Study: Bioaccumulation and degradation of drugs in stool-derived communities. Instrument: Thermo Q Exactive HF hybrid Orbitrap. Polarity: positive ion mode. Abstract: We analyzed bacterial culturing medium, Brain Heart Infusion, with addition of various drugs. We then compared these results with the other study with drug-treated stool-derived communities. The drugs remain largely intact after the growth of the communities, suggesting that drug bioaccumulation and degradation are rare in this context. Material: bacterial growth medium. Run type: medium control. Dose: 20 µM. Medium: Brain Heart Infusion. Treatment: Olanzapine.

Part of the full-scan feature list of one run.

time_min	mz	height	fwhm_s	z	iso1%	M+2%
1.51	186.076	6.3e5	12	-	-	-
1.51	239.175	6.3e5	14	-	-	-
1.52	181.061	1.1e6	7	-	-	-
1.52	127.039	1.1e6	10	-	-	-
1.52	222.020	7.1e5	8	-	-	-
1.52	338.342	4.3e5	47	-	-	-
1.52	164.136	6.7e5	54	-	-	-
1.52	558.292	4.3e5	7	1	37	-
1.52	428.152	3.4e5	5	-	-	-
1.53	154.086	2.8e6	9	1	9	-
1.53	118.123	1.7e6	7	-	-	-
1.53	142.123	1.2e6	10	-	-	-
1.53	229.122	7.3e5	6	-	-	-
1.53	287.164	6.8e5	5	-	-	-
1.54	198.087	6.9e5	7	-	-	-
1.54	61.273	3.6e5	8	-	-	-
1.54	104.107	3.8e6	7	1	6	-
1.54	426.190	7.3e5	5	1	25	-
1.55	130.086	3.7e6	10	1	7	-
1.55	267.145	2.8e6	10	1	12	-
1.55	154.098	1.7e6	6	-	-	-
1.55	290.153	1.6e6	8	1	14	-
1.55	181.097	1.4e6	8	1	10	-
1.55	332.200	9.3e5	5	1	26	-
1.55	130.123	9.0e5	7	-	-	-
1.55	150.091	7.3e5	16	-	-	-
1.55	134.096	5.2e5	5	-	-	-
1.55	71.086	4.4e5	9	-	-	-
1.55	154.050	4.4e5	5	-	-	-
1.56	94.065	3.0e6	2	-	-	-
1.56	191.049	2.8e6	6	1	6	5
1.56	145.076	1.6e6	6	-	-	-
1.56	366.185	9.3e5	4	-	-	-
1.56	305.153	6.7e5	3	-	-	-
1.56	139.087	5.6e5	15	-	-	-
1.56	433.175	3.3e5	6	-	-	-
1.57	199.189	1.2e6	69	-	-	-
1.57	248.113	5.5e5	9	-	-	-
1.57	327.127	4.8e5	12	-	-	-
1.57	235.108	4.3e5	6	-	-	-
1.57	224.996	4.2e5	9	-	-	-
1.57	273.124	4.1e5	6	-	-	-
1.57	174.076	3.3e5	7	-	-	-
1.58	121.076	2.1e6	5	1	8	-
1.58	98.097	1.3e6	7	-	-	-
1.58	230.048	1.1e6	6	-	-	-
1.58	138.091	8.2e5	7	-	-	-
1.58	259.144	7.6e5	16	-	-	-
1.58	310.176	3.8e5	5	-	-	-
1.58	323.124	3.3e5	6	-	-	-
1.58	319.118	4.3e6	3	1	12	6
1.58	237.160	1.6e6	7	-	-	-
1.58	101.108	1.0e6	6	-	-	-
1.58	144.102	8.8e5	11	-	-	-
1.58	261.144	5.8e5	9	-	-	-
1.58	201.087	3.8e5	6	-	-	-
1.58	96.045	3.3e5	27	-	-	-
1.59	94.065	4.4e6	4	1	7	-
1.59	60.045	3.0e6	2	-	-	-
1.59	380.150	1.3e6	4	1	17	-
1.59	361.173	4.9e5	3	-	-	-
1.59	192.149	3.4e5	5	-	-	-
1.60	211.108	1.9e6	4	-	-	-
1.60	195.149	1.8e6	8	-	-	-
1.60	209.128	9.6e5	9	-	-	-
1.60	623.340	7.5e5	7	-	-	-
1.60	215.996	5.6e5	5	-	-	-
1.60	449.276	3.4e5	4	-	-	-
1.61	148.097	3.8e6	9	1	5	-
1.61	136.057	2.4e6	4	-	-	-
1.61	257.128	8.5e5	8	-	-	-
1.61	225.123	8.5e5	22	-	-	-
1.61	417.096	8.3e5	4	-	-	-
1.61	88.076	7.4e5	11	-	-	-
1.61	185.092	5.7e5	9	-	-	-
1.61	373.245	5.5e5	4	-	-	-
1.61	345.213	4.2e5	6	-	-	-
1.61	236.165	3.5e5	7	-	-	-
1.61	238.163	3.4e5	5	-	-	-
1.61	141.102	2.7e6	6	1	8	-
1.61	140.082	2.1e6	5	-	-	-
1.61	463.241	1.9e6	4	1	27	-
1.61	204.087	5.2e5	8	-	-	-
1.61	350.169	3.7e5	6	-	-	-
1.62	228.134	6.7e5	7	-	-	-
1.63	118.065	2.4e6	7	-	-	-
1.63	570.314	1.1e6	4	1	32	-
1.63	232.144	7.6e5	7	-	-	-
1.63	360.213	6.0e5	10	-	-	-
1.63	250.129	4.5e5	6	-	-	-
1.63	383.167	3.5e5	5	-	-	-
1.63	374.229	3.4e5	10	-	-	-
1.63	123.100	2.0e6	7	-	-	-
1.63	197.129	1.2e6	7	-	-	-
1.63	277.013	1.1e6	5	-	-	-
1.63	343.059	9.6e5	7	-	-	-
1.63	113.108	9.4e5	7	-	-	-
1.63	374.175	8.6e5	5	-	-	-
1.63	155.118	7.2e5	8	-	-	-
1.63	539.180	6.8e5	5	-	-	-
1.63	376.187	6.2e5	5	-	-	-
1.63	60.783	6.2e5	5	-	-	-
1.63	439.255	5.4e5	7	-	-	-
1.63	288.192	5.4e5	4	-	-	-
1.63	189.114	5.2e5	6	-	-	-
1.63	230.140	4.9e5	28	-	-	-
1.63	274.274	4.9e5	4	-	-	-
1.63	103.055	4.7e5	7	-	-	-
1.63	457.266	4.5e5	11	-	-	-
1.63	287.070	4.4e5	4	-	-	-
1.63	253.155	4.3e5	6	-	-	-
1.63	379.106	4.0e5	6	-	-	-
1.63	98.072	3.7e5	9	-	-	-
1.63	221.128	3.7e5	4	-	-	-
1.63	144.113	3.4e5	4	-	-	-
1.64	222.112	4.2e6	6	1	12	-
1.64	125.071	3.6e6	5	-	-	-
1.64	111.056	2.9e6	21	-	-	-
1.64	195.113	2.0e6	4	-	-	-
1.64	165.102	1.4e6	6	-	-	-
1.64	227.150	1.3e6	6	-	-	-
1.64	212.128	1.2e6	8	-	-	-
1.64	338.080	1.1e6	7	-	-	-
1.64	284.161	9.6e5	6	-	-	-
1.64	119.035	9.6e5	8	-	-	-
1.64	271.166	8.0e5	14	-	-	-
1.64	235.987	7.6e5	4	-	-	-
1.64	171.113	7.0e5	7	-	-	-
1.64	285.144	6.4e5	4	-	-	-
1.64	120.056	6.3e5	2	-	-	-
1.64	115.087	6.3e5	5	-	-	-
1.64	364.223	6.1e5	3	-	-	-
1.64	135.618	5.7e5	3	-	-	-
1.64	136.507	5.7e5	5	-	-	-
1.64	60.784	4.9e5	5	-	-	-
1.64	176.107	4.8e5	5	-	-	-
1.64	265.117	4.6e5	6	-	-	-
1.64	117.066	4.6e5	5	-	-	-
1.64	538.324	4.5e5	4	-	-	-
1.64	315.171	3.9e5	4	-	-	-
1.64	115.123	3.8e5	4	-	-	-
1.64	126.066	3.7e5	4	-	-	-
1.64	482.133	3.6e5	3	-	-	-
1.64	195.157	3.2e5	6	-	-	-
1.65	507.243	1.2e6	4	1	42	-
1.65	157.579	1.1e6	2	-	-	-
1.65	428.214	1.1e6	3	-	-	-
1.65	302.171	3.7e5	13	-	-	-
1.65	354.134	3.2e6	3	1	16	-
1.65	154.106	7.5e5	6	-	-	-
1.65	340.169	7.4e5	2	-	-	-
1.65	384.085	5.9e5	6	-	-	-
1.65	158.092	5.8e5	3	-	-	-
1.65	185.128	5.0e5	2	-	-	-
1.65	146.096	4.2e5	2	-	-	-
1.65	244.131	3.3e5	4	-	-	-
1.66	97.076	3.0e6	6	-	-	-
1.66	169.061	1.9e6	4	-	-	-
1.66	258.135	1.6e6	3	-	-	-
1.66	128.082	9.2e5	5	-	-	-
1.66	281.033	6.6e5	3	-	-	-
1.66	99.056	5.1e5	4	-	-	-
1.67	186.087	4.6e6	4	-	-	-
1.67	379.173	2.8e6	2	-	-	-
1.67	216.102	5.2e5	2	-	-	-
1.67	275.160	5.2e5	9	-	-	-
1.67	159.028	4.4e6	3	-	-	-
1.67	155.081	2.2e6	6	-	-	-
1.67	229.118	1.9e6	8	-	-	-
1.67	179.118	1.1e6	10	-	-	-
1.67	225.160	1.1e6	7	-	-	-
1.67	241.061	8.5e5	3	-	-	-
1.67	264.138	7.2e5	4	-	-	-
1.67	69.045	3.6e5	4	-	-	-
1.68	273.084	3.8e6	2	-	-	-
1.68	345.002	1.6e6	3	-	-	-
1.68	213.123	1.4e6	24	-	-	-
1.68	295.066	1.3e6	4	-	-	-
1.68	317.151	1.2e6	6	-	-	-
1.68	211.144	1.1e6	11	-	-	-
1.68	181.988	7.8e5	4	-	-	-
1.68	257.094	7.5e5	3	-	-	-
1.68	267.170	6.6e5	7	-	-	-
1.68	188.164	5.5e5	6	-	-	-
1.68	340.023	5.4e5	5	-	-	-
1.68	92.037	4.3e5	3	-	-	-
1.68	149.023	4.3e5	6	-	-	-
1.68	313.245	4.4e6	4	-	-	-
1.68	236.970	1.2e6	3	-	-	-
1.68	103.131	1.2e6	14	-	-	-
1.68	175.002	1.1e6	3	-	-	-
1.68	245.077	9.9e5	3	-	-	-
1.68	192.159	9.9e5	7	-	-	-
1.68	227.139	7.8e5	8	-	-	-
1.68	257.149	6.7e5	4	-	-	-
1.68	277.997	6.6e5	2	-	-	-
1.68	170.092	6.5e5	3	-	-	-
1.68	169.077	5.3e5	2	-	-	-
1.69	313.182	3.9e6	5	-	-	-
1.69	313.053	3.5e6	4	-	-	-
